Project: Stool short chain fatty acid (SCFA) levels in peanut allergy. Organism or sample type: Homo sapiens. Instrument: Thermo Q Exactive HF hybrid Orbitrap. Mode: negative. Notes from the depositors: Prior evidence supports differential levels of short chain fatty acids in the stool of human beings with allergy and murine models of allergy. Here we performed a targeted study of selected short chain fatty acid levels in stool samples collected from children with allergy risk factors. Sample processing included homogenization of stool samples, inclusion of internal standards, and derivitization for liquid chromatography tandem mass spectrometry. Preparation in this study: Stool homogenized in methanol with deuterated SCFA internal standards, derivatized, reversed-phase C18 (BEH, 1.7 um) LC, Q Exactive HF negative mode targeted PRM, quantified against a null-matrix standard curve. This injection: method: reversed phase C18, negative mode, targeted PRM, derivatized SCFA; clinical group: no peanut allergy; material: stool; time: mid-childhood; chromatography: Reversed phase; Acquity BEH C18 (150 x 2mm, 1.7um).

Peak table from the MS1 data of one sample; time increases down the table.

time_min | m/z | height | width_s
5.78 | 208.837 | 1.2e4 | 37
5.78 | 179.841 | 1.1e4 | 12
5.78 | 321.904 | 1.1e4 | 26
5.78 | 233.004 | 1.1e4 | 67
5.78 | 254.917 | 8.9e3 | 5
5.79 | 216.937 | 1.4e4 | 4
5.79 | 206.840 | 1.4e4 | 5
5.79 | 343.906 | 1.3e4 | 13
5.79 | 353.856 | 1.2e4 | 5
5.79 | 174.914 | 1.1e4 | 5
5.79 | 159.938 | 7.6e3 | 23
5.79 | 302.899 | 1.2e4 | 29
5.79 | 187.941 | 1.1e4 | 25
5.79 | 378.779 | 8.4e3 | 25
5.79 | 173.944 | 8.3e3 | 3
5.79 | 242.874 | 8.3e3 | 9
5.79 | 186.914 | 7.2e3 | 7
5.80 | 259.856 | 1.6e4 | 47
5.80 | 325.901 | 1.4e4 | 16
5.80 | 311.852 | 1.4e4 | 4
5.80 | 177.844 | 1.3e4 | 26
5.80 | 150.946 | 1.2e4 | 10
5.80 | 166.907 | 1.2e4 | 5
5.80 | 337.889 | 9.5e3 | 34
5.80 | 283.954 | 8.1e3 | 3
5.80 | 177.040 | 7.4e3 | 46
5.80 | 240.911 | 6.9e3 | 39
5.80 | 169.496 | 6.8e3 | 3
5.80 | 174.929 | 6.2e3 | 4
5.80 | 165.018 | 2.2e4 | 60
5.80 | 447.177 | 1.3e4 | 2
5.80 | 150.998 | 9.8e3 | 4
5.80 | 219.931 | 9.8e3 | 18
5.80 | 220.061 | 9.7e3 | 1
5.80 | 218.853 | 9.4e3 | 29
5.80 | 157.050 | 9.0e3 | 52
5.80 | 182.977 | 8.6e3 | 8
5.80 | 204.936 | 6.2e3 | 2
5.81 | 180.923 | 1.6e4 | 5
5.81 | 307.856 | 1.1e4 | 22
5.81 | 180.812 | 9.3e3 | 1
5.81 | 212.998 | 7.3e3 | 2
5.81 | 275.906 | 1.2e4 | 64
5.81 | 174.998 | 8.7e3 | 5
5.81 | 194.114 | 8.2e3 | 1
5.81 | 152.996 | 7.4e3 | 2
5.81 | 206.843 | 6.4e3 | 3
5.82 | 165.055 | 2.6e4 | 3
5.82 | 290.854 | 6.7e3 | 22
5.82 | 235.020 | 6.1e3 | 5
5.82 | 221.024 | 5.8e3 | 13
5.82 | 189.870 | 2.0e4 | 35
5.82 | 299.919 | 1.8e4 | 76
5.82 | 189.888 | 1.6e4 | 47
5.82 | 211.061 | 1.5e4 | 3
5.82 | 228.963 | 9.0e3 | 57
5.82 | 195.924 | 7.0e3 | 35
5.82 | 318.875 | 6.7e3 | 8
5.82 | 215.886 | 1.4e4 | 29
5.82 | 172.929 | 8.9e3 | 35
5.82 | 168.980 | 6.2e3 | 9
5.83 | 277.094 | 2.1e4 | 3
5.83 | 352.872 | 1.8e4 | 42
5.83 | 250.887 | 1.3e4 | 137
5.83 | 291.865 | 1.3e4 | 27
5.83 | 264.934 | 1.1e4 | 22
5.83 | 264.909 | 6.3e3 | 3
5.83 | 187.894 | 6.3e3 | 5
5.83 | 180.041 | 6.0e3 | 2
5.83 | 243.926 | 6.0e3 | 2
5.83 | 369.861 | 5.8e3 | 3
5.83 | 237.925 | 1.5e4 | 66
5.83 | 186.982 | 7.4e3 | 36
5.83 | 179.034 | 7.2e3 | 21
5.83 | 358.820 | 5.5e3 | 1
5.84 | 309.880 | 1.1e4 | 31
5.84 | 433.871 | 1.0e4 | 43
5.84 | 185.006 | 9.0e3 | 64
5.84 | 171.019 | 7.4e3 | 2
5.84 | 253.827 | 6.2e3 | 2
5.84 | 253.861 | 2.3e4 | 42
5.84 | 265.886 | 9.7e3 | 24
5.84 | 216.869 | 7.4e3 | 12
5.84 | 209.929 | 6.4e3 | 4
5.84 | 363.870 | 5.7e3 | 5
5.85 | 221.842 | 1.1e4 | 46
5.85 | 163.846 | 7.9e3 | 49
5.85 | 175.924 | 6.5e3 | 6
5.85 | 237.907 | 6.2e3 | 18
5.85 | 262.892 | 5.6e3 | 1
5.85 | 344.822 | 8.6e3 | 15
5.85 | 377.844 | 8.0e3 | 24
5.85 | 250.047 | 7.2e3 | 3
5.85 | 267.887 | 6.6e3 | 6
5.85 | 236.878 | 6.2e3 | 15
5.85 | 348.859 | 5.9e3 | 7
5.86 | 305.918 | 9.2e3 | 67
5.86 | 317.945 | 8.7e3 | 10
5.86 | 191.930 | 7.8e3 | 2
5.86 | 152.977 | 6.2e3 | 42
